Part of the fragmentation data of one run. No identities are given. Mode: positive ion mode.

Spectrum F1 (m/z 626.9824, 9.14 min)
#mass	intensity
115.0773	140
115.1124	357
117.0915	223
137.1306	135
173.1535	926
174.1573	316
176.1374	129
214.1528	140
231.1971	580
232.2020	254
233.1742	135
234.1830	212
243.1722	202
270.2144	145
272.1948	243
281.2509	171
289.2349	160
298.7402	254
310.2309	145
313.1939	217
327.7599	223
330.8368	135
333.1882	140
357.2798	160
358.2847	150
386.2984	181
386.8028	166
405.3222	290
561.4074	181
608.5649	295
623.5344	145
624.5372	248
624.7985	202
624.8622	135
625.1217	140
626.9775	999

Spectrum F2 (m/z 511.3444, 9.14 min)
#mass	intensity
111.0811	51
114.0960	36
133.0838	45
135.0800	38
164.1182	45
165.0723	40
209.1247	40
214.2191	36
239.0830	38
250.2575	47
251.2525	40
254.1922	38
256.2551	47
257.2766	38
263.1979	38
264.2567	36
280.2663	44
282.2438	42
284.2483	40
309.2790	61
310.2819	57
312.3042	53
365.1332	42
415.3140	42
423.3347	53
424.3425	42
461.4177	44
466.3839	61
490.4670	57
491.4668	64
492.4712	63
496.4107	38
508.5457	292
509.4349	40
509.5463	133
511.3389	999

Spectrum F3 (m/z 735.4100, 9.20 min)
#mass	intensity
91.0482	59
118.0937	59
147.1160	53
163.0777	168
164.0788	56
205.1013	51
213.1378	56
225.8779	53
233.0764	53
245.1098	53
255.2303	53
267.1839	59
295.2527	93
296.2705	109
297.2742	61
298.7330	64
328.2834	56
334.0053	51
351.2214	56
354.2651	59
365.1163	59
365.7909	53
392.3877	53
401.2164	56
423.3413	107
466.3771	56
467.2965	67
497.3770	56
498.4241	59
577.4257	61
614.3988	59
731.5042	91
732.5338	88
733.2299	59
733.6390	64
735.4085	999

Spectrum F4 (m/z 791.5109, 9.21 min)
#mass	intensity
106.0510	38
121.0988	36
142.0948	44
234.1799	42
241.1998	42
246.1193	42
257.1872	44
270.2347	44
272.1831	51
309.2851	38
311.2122	47
311.2754	38
326.2630	44
337.0927	42
345.2104	36
353.1655	42
355.2649	36
365.1358	999
366.1363	135
367.1400	66
369.2367	44
369.2673	46
394.9481	40
449.3604	496
450.3647	244
451.3611	73
452.3689	46
475.3038	44
503.3101	42
509.4087	46
534.1658	46
577.5115	38
786.6381	36
787.5139	38
789.5433	53
789.7363	36

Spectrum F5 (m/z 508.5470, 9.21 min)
#mass	intensity
106.0387	56
110.8946	46
116.1046	63
118.0656	46
130.1161	58
163.0745	114
164.0744	51
172.0473	53
178.1115	53
193.1239	60
227.2366	63
228.2388	60
233.2011	51
234.2286	56
237.1539	46
254.2809	48
256.2654	44
263.1881	46
263.2559	46
269.2389	58
284.2893	44
309.2779	126
310.2912	102
321.0082	53
326.3440	51
337.1036	48
340.8574	51
419.7955	51
449.3507	34
450.3644	48
465.3774	46
505.3881	36
505.4402	85
506.3735	46
508.5446	999

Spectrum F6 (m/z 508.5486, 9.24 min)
#mass	intensity
95.0839	43
97.0690	55
119.0810	45
142.9385	57
165.1284	61
183.0573	39
216.9194	43
225.1402	41
243.9343	39
256.2652	126
257.2642	45
265.2177	55
278.2293	43
282.2703	39
284.2903	132
309.2792	43
337.1001	43
338.1205	45
407.3250	41
423.3432	47
465.3796	49
466.3252	47
469.3415	39
471.7901	39
491.4874	45
492.4758	26
493.3626	59
505.4291	51
506.4047	41
508.5441	999

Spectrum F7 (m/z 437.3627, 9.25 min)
#mass	intensity
98.9617	69
141.0018	57
155.1080	60
195.1200	63
196.1233	63
228.2027	57
254.9439	57
277.2219	60
282.3305	57
299.2932	63
317.2110	57
353.0757	81
391.3837	63
394.3261	51
421.3483	69
435.2784	66
437.3633	999

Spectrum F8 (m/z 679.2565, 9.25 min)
#mass	intensity
95.0897	42
152.8185	37
160.9721	34
168.1366	34
175.1359	34
179.1745	42
183.1192	34
185.0941	35
233.1689	68
241.2200	35
243.2174	35
269.2412	59
281.2508	38
283.2632	288
284.2180	40
284.2658	65
296.2703	38
297.8673	40
309.2791	35
322.2170	38
322.9276	38
337.1021	650
338.1060	145
365.1352	999
366.1369	163
367.1359	46
383.1443	54
384.1471	35
439.2141	35
663.4521	74
675.4685	60
676.4619	55
676.6038	152
677.4415	37
677.4994	35
677.6037	82

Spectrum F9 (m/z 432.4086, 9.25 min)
#mass	intensity
107.9680	80
109.1032	84
113.0745	66
116.0798	66
135.1192	66
145.1185	80
153.1652	77
163.1389	98
212.9664	101
236.1343	77
242.1766	77
263.1654	70
297.2772	999
298.2815	210
365.1382	56
415.3851	217
419.3270	70
429.3701	49
430.3713	63

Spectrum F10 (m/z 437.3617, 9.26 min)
#mass	intensity
95.0858	81
141.1152	77
163.1339	70
205.0358	77
207.1682	74
239.1428	96
240.1541	81
354.8565	77
358.1265	70
391.3563	92
421.3597	122
434.3929	66
435.2037	52
435.3301	70
437.3607	999

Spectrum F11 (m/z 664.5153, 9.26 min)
#mass	intensity
115.1106	86
173.1524	80
174.1611	52
175.1323	48
221.1216	48
231.1963	141
264.1050	48
269.2455	122
273.1747	46
283.2629	59
291.2182	69
298.7432	95
309.2090	52
323.1386	48
366.1331	88
388.7880	57
447.2976	73
655.9906	214
656.5099	75
656.9867	71
658.4686	111
660.4565	48
661.5292	48
662.1849	50
662.4564	78
662.6003	99
664.5078	999

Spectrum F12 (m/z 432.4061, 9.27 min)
#mass	intensity
97.1071	115
105.0378	98
107.0835	85
107.9660	123
123.0761	85
135.1169	98
151.1516	85
161.1185	89
163.1288	81
165.0872	77
219.1345	102
226.9494	55
261.2466	115
279.2253	85
295.2582	85
297.2769	999
298.2809	234
298.3172	81
299.2757	89
311.1472	77
311.2971	85
365.1291	361
412.4297	102
415.3773	85
416.2424	81
429.3682	111
430.3727	221

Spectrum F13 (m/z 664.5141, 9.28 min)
#mass	intensity
115.1105	61
117.0908	46
173.1558	77
175.1288	27
183.1059	25
231.1963	40
232.2002	37
233.1755	30
234.1817	24
269.2469	65
269.7188	25
301.2242	25
327.7694	42
330.2439	35
349.2529	28
503.3599	32
578.4008	26
655.9952	140
656.4993	111
656.9910	113
658.4793	48
658.9757	32
661.4503	31
661.5099	24
661.8214	28
662.4898	66
662.5934	60
662.9856	31
664.5086	999

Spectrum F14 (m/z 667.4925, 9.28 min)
#mass	intensity
115.1096	105
116.1120	66
117.0918	57
173.1535	188
175.1317	55
214.1609	37
231.1953	55
269.7185	35
273.1912	44
301.2126	63
347.2988	37
427.2966	40
429.2795	46
445.3046	67
446.3038	37
451.9293	40
463.3460	35
487.3307	45
545.3499	37
655.9938	113
656.4946	130
656.9952	94
657.5039	56
658.4708	68
658.9833	38
664.3153	35
664.5056	999
665.0071	868
665.1388	37
665.5107	375
667.4894	963

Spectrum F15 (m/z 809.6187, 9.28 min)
#mass	intensity
115.0787	105
115.1128	180
117.0926	95
173.1513	195
175.1308	105
189.1306	58
231.0714	58
234.1843	63
281.2502	103
283.2609	93
284.2708	153
289.2431	88
308.2553	60
332.1546	65
337.1063	383
338.1135	88
365.1368	188
366.1385	143
369.2554	68
381.1182	58
411.3644	58
441.3565	58
499.3386	446
549.5230	63
674.1092	68
719.9963	58
806.5782	73
806.6629	65
807.5370	105
809.6179	999

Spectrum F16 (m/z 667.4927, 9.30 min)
#mass	intensity
115.1107	97
117.0937	71
173.1526	108
174.1578	27
175.1290	26
231.1981	34
233.1732	50
269.7158	50
270.2508	24
289.2477	27
299.2421	35
313.1998	25
327.7630	28
328.2558	41
356.7919	40
541.4238	31
655.9891	105
656.4963	106
657.0016	35
657.5004	43
658.4625	66
658.9708	36
663.9998	26
664.4106	29
664.5073	999
665.0089	615
665.5107	347
667.4865	619

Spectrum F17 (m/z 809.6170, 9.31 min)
#mass	intensity
115.1124	71
117.0891	192
173.1235	54
173.1535	299
217.1802	52
227.2426	56
231.1969	93
232.1954	60
233.1741	73
280.2363	50
281.2484	65
283.2597	190
289.2382	50
337.1037	409
338.1065	65
365.1322	213
387.2754	80
499.3369	999
500.3398	209
501.8747	50
502.3871	50
801.1450	50
803.6044	54
804.4670	54
806.5720	52
807.2034	52
807.4298	47
807.5469	136
807.6243	97
807.6697	80
807.9151	58
809.6118	915

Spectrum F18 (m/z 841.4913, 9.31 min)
#mass	intensity
145.0611	41
203.1014	49
216.9224	39
229.1199	47
235.1241	47
238.1431	58
267.2391	45
275.1897	41
293.1879	45
297.2775	45
356.7807	49
365.1350	910
365.4440	29
366.1393	313
367.1369	91
493.2657	49
499.3387	999
499.6988	39
500.3401	286
501.3377	136
502.3693	43
502.9444	41
525.3544	66
529.3878	43
837.6949	35
838.6204	33
839.6129	43

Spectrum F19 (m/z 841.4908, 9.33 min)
#mass	intensity
165.0928	27
227.1288	36
269.1800	27
273.1781	29
277.1394	27
287.2162	29
337.1028	124
357.2730	33
361.8654	29
362.0356	27
364.0057	27
364.1461	32
365.1357	999
366.1385	165
367.1389	56
387.2332	33
431.6894	30
475.2866	30
499.3385	554
500.3444	244
501.3506	57
505.3867	27
525.3605	43
525.9669	33
526.1949	29
527.3500	46
659.3586	32
669.5018	42
764.1920	36
795.6597	30
830.6480	36
838.6490	22
839.5142	27
839.5841	22
839.6335	56

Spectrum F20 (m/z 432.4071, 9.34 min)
#mass	intensity
97.0798	48
105.0375	48
105.0685	39
111.0456	38
123.0366	33
145.1190	43
163.0756	39
163.1346	39
164.1413	34
165.1491	34
165.1670	33
177.0938	106
181.9482	43
211.1657	34
221.1337	45
233.1221	39
235.1671	39
235.2441	39
260.9320	33
262.2216	36
283.2672	38
295.2585	33
297.2779	999
298.2179	34
298.2834	376
299.2859	65
311.2990	98
312.3115	45
325.1688	34
354.3439	43
363.0998	34
365.1325	33
388.8433	34
415.3771	124
416.3821	50
429.3538	38

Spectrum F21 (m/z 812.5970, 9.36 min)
#mass	intensity
97.1027	49
115.1126	157
117.0907	86
173.1538	163
175.1381	40
179.1455	29
213.1090	29
231.1950	88
233.1719	95
255.1530	33
283.2633	45
284.2665	35
290.2336	41
309.2269	36
337.1049	149
338.1038	48
347.2817	43
417.3064	29
423.3405	29
429.2824	37
445.3176	31
499.3406	264
500.3408	88
793.5696	29
801.1197	39
802.1235	45
807.5785	28
808.6822	28
809.6146	637
810.1171	999
810.4810	28
810.6210	359
812.5908	677

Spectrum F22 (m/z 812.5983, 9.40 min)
#mass	intensity
113.0618	28
115.1124	81
117.0898	107
137.1026	33
173.1512	148
175.1357	35
231.1958	114
233.1798	50
272.7146	30
283.2622	150
284.2640	41
290.2515	29
291.2141	32
298.7404	31
365.1352	187
366.1336	38
367.1442	41
371.2430	50
429.2871	31
445.3234	37
485.3450	54
801.0925	81
801.5844	30
802.6421	44
805.0758	35
808.6855	62
808.9395	39
809.2006	33
809.6087	560
810.1136	999
810.6170	291
812.5947	727

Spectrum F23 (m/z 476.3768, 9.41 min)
#mass	intensity
105.0327	129
106.0395	73
109.1012	59
115.0751	79
117.0674	53
122.9306	65
123.0457	67
177.0569	73
177.0901	999
178.0954	258
188.0983	56
191.2007	70
226.2186	115
235.0936	62
269.2470	53
277.1412	53
337.1069	56
337.3097	618
338.1133	65
338.1572	53
338.3166	39
339.1598	62
343.7706	45
371.2492	59
403.2262	59
431.3475	42
435.3724	59
459.3484	56
461.3645	51
476.3802	95

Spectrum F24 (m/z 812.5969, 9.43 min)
#mass	intensity
115.1108	79
117.0894	39
127.1462	34
141.0846	35
173.1555	210
174.1554	49
175.1329	40
231.1971	51
233.1754	101
234.1800	46
269.7121	32
283.2623	73
284.2681	34
289.2297	41
291.2115	47
365.1387	49
463.8214	39
485.3380	41
487.3105	40
601.4025	37
797.5679	32
808.1149	44
808.6786	71
809.6149	823
810.1158	874
810.6161	584
812.5914	999

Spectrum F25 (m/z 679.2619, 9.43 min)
#mass	intensity
119.0876	54
130.0595	48
141.1094	79
173.1472	52
189.1498	48
241.1691	46
241.2000	52
243.1711	63
244.1768	56
269.7382	56
283.2620	130
284.2687	96
313.2115	44
327.0815	71
337.1055	646
338.1067	219
365.1376	999
366.1388	274
366.2056	46
366.3021	52
367.1427	130
372.2117	44
383.1410	79
388.2395	46
399.3110	50
400.9537	46
406.2827	52
608.4153	46
638.4553	52
663.4499	79
676.6001	54
677.0035	46
677.4305	56
677.4417	63
677.4976	79
677.5767	65

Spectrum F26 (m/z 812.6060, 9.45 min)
#mass	intensity
115.1110	61
117.0914	54
159.1333	31
173.1534	126
174.1556	34
175.1299	31
175.1572	34
214.1507	29
233.1801	52
283.2603	81
284.2663	32
289.2424	29
327.7556	44
337.0984	29
407.2895	29
482.3704	27
485.3359	32
646.5331	27
801.1019	29
801.5988	42
802.0792	43
808.5505	38
808.5873	35
808.6935	29
809.2531	29
809.6122	765
810.1160	999
810.3400	31
810.4385	30
810.6178	592
812.5975	637

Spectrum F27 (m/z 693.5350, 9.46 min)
#mass	intensity
111.0728	83
115.1136	90
117.0920	75
141.1177	86
145.1187	97
173.1531	83
179.0683	75
184.8997	83
231.2030	86
233.1658	126
255.1729	79
255.2310	525
256.2329	140
259.9147	83
297.2773	216
353.1284	75
377.2426	79
407.2855	90
511.3993	104
549.4488	79
605.5351	90
656.4926	90
660.9734	83
685.0239	133
686.0433	79
690.3275	86
690.4282	79
690.5347	133
690.6004	137
691.0204	101
691.5062	133
691.5774	144
691.6218	126
693.5338	999

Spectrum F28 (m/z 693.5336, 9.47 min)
#mass	intensity
115.1119	80
117.0981	57
165.0967	53
173.1536	125
175.1225	53
216.0391	53
219.1275	61
255.2294	158
295.2209	53
297.2767	82
301.2231	57
309.2834	68
311.2160	80
362.2591	59
545.3641	65
559.4684	57
685.0146	87
688.0031	68
688.4860	97
690.5571	63
690.6277	78
690.6769	112
690.9822	55
691.0392	57
691.5172	76
691.6140	76
693.5291	999

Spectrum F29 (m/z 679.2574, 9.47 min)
#mass	intensity
95.0840	30
115.0752	33
163.0680	33
215.1398	35
227.2038	32
231.1945	44
253.1979	36
269.2474	39
269.7187	35
283.2588	50
284.2619	33
298.7401	33
330.2416	45
337.1044	592
338.1061	192
339.1491	36
340.9311	33
365.1349	999
366.1372	246
367.1475	60
368.2634	36
380.3076	33
383.1397	60
400.3051	36
417.2738	44
421.3373	50
422.3461	35
425.3713	32
439.1879	47
443.8500	35
533.4863	39
607.3860	35
613.3448	32
663.4615	123
676.6174	104
677.4811	45

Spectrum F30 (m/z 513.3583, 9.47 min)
#mass	intensity
95.0840	93
133.0907	64
173.0766	61
205.0986	67
241.1785	71
253.2517	64
255.2491	74
265.2375	64
265.2713	61
283.1906	71
284.2720	74
312.3044	74
466.3875	55
470.9791	61
475.4777	67
492.4752	106
496.3933	93
510.5590	64
511.2194	64
511.4041	141
513.3516	999

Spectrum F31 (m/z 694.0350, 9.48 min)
#mass	intensity
115.1101	75
117.0908	69
120.1620	36
173.1542	76
231.1970	60
255.2285	125
289.2368	36
297.2786	41
298.2831	54
298.7297	50
299.2431	34
328.2668	35
356.7836	50
365.1360	40
407.2964	35
429.2720	41
444.3444	33
445.3090	48
487.3309	46
679.4533	54
685.0148	68
685.5165	61
687.4837	45
688.4910	44
691.5283	55
692.5312	61
694.0327	999

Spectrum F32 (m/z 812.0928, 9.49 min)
#mass	intensity
115.1108	59
116.1171	42
117.0921	65
133.0884	41
137.1097	41
159.1108	47
159.1409	42
173.1539	203
231.1956	67
247.1844	42
283.2624	82
284.2644	88
285.8767	56
330.2481	41
366.3008	49
425.3384	42
559.3708	41
601.4318	51
748.4816	42
791.2519	42
801.5862	75
802.7821	42
803.5756	52
809.5034	57
809.6146	845
810.1182	999
810.2780	44
812.0910	920

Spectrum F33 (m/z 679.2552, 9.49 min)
#mass	intensity
95.0840	35
110.1035	28
119.0833	38
175.1305	33
181.9454	40
233.1727	35
239.2338	35
243.0998	40
260.1263	32
263.2399	30
269.1344	35
327.0934	46
333.1920	38
337.1048	511
337.2293	40
338.1098	81
359.2377	32
361.1585	38
363.2588	30
364.9472	30
365.1352	999
366.1380	232
367.1485	70
367.9314	30
368.1603	35
377.2232	32
385.1505	30
398.9813	33
443.8290	41
541.4426	30
613.3841	30
615.5035	30
645.4430	35
663.4559	44
664.4559	30
667.4661	43

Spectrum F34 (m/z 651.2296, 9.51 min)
#mass	intensity
111.0790	76
125.0985	83
171.0187	86
195.0973	80
204.1656	107
213.1843	156
232.1487	69
237.2143	83
242.1953	73
255.2309	142
277.7223	76
281.2494	86
283.2749	76
284.2719	73
293.1812	80
295.1907	166
307.0312	83
307.1568	90
309.2710	121
311.1949	76
328.2632	69
336.7802	80
337.1035	999
338.1050	332
339.1179	80
351.2177	69
449.3409	69
455.2495	69
600.4324	76
614.5221	69
634.5795	69
636.5975	69
648.0116	104
648.5911	159
649.4702	156
649.5711	80

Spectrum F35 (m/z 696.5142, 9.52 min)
#mass	intensity
115.1117	35
117.0902	78
173.1521	139
175.1341	20
214.1564	26
231.1968	53
233.1711	46
243.1691	23
269.7216	23
289.2342	34
298.7433	20
309.2776	30
311.2154	34
386.3063	20
387.2711	23
414.8238	20
430.2814	20
543.3863	22
680.4737	22
685.0137	95
685.5110	93
686.0110	32
686.5419	26
687.4875	40
687.9945	32
693.5294	999
694.0319	829
694.5317	401
696.5101	908

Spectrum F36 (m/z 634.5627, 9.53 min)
#mass	intensity
105.0297	84
150.1315	92
151.1150	88
155.0958	105
157.0831	88
175.1124	84
175.1317	100
200.1707	84
213.1175	88
213.1843	84
221.1601	92
222.1489	105
229.2193	84
254.9981	84
255.2315	999
258.9857	92
268.2347	100
271.1633	96
283.2615	472
284.2690	117
290.1182	117
301.2229	117
321.1081	109
346.2494	109
356.3002	105
379.1449	88
395.2723	92
433.3457	134
434.3552	92
615.5834	105
616.5103	88
631.4828	146
632.4361	88
632.4789	117
632.5755	217
634.5629	259

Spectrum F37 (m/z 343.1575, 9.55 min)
#mass	intensity
105.0334	209
106.0367	182
107.0520	69
163.0744	999
163.1199	47
164.0844	63
175.9554	58
198.8591	61
235.1120	66
263.8661	52
301.1367	61
340.3914	66
341.2616	91
341.3976	50

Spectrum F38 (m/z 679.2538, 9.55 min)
#mass	intensity
115.1135	21
117.0920	24
128.0806	21
141.1105	27
173.1558	53
175.1320	22
187.1260	19
278.2494	26
283.2629	126
295.1831	25
298.7399	27
309.2767	27
337.1031	385
338.1086	81
339.3247	22
365.1358	999
366.1393	237
367.1425	52
419.2052	22
503.4040	23
591.5104	21
608.3858	33
616.5298	20
675.8502	20
676.1862	25
676.5118	37
676.6117	35
676.6282	29
676.8224	21
677.5641	36

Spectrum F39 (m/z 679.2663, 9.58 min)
#mass	intensity
115.1164	23
118.0981	21
135.1096	20
173.1569	19
174.1533	19
218.1278	19
219.0833	19
231.2007	25
237.1592	20
256.2220	30
269.2500	26
270.2152	21
270.2487	23
283.2650	45
284.2695	28
297.2767	23
336.2222	22
337.1037	472
338.1064	119
365.1350	999
366.1378	249
367.1381	45
495.2706	25
544.3474	20
551.3267	37
644.4683	20
660.6613	19
663.4540	27
671.7985	28
675.5129	35
676.4741	39
676.5200	35
676.6083	88
677.1277	19
677.4980	35
677.6143	30

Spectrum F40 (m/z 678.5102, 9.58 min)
#mass	intensity
78.0280	21
115.1126	41
149.1246	20
171.1175	21
173.1551	31
178.0055	21
195.0084	22
251.1926	21
269.2501	38
271.2556	21
283.2637	86
284.2637	41
302.2384	21
307.2682	20
308.2607	20
337.1043	411
338.1075	65
339.1041	21
363.1223	24
365.1361	999
365.7871	21
366.1390	143
367.1388	35
390.1930	20
551.3199	28
608.3990	21
675.2285	21
675.4922	33
675.9654	36
676.4937	54
676.5111	59
676.6107	65
676.7035	27
676.8456	36
676.9811	41
678.5101	134

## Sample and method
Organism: Homo sapiens
Mass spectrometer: maXis
Sample: material: skin swab
Project: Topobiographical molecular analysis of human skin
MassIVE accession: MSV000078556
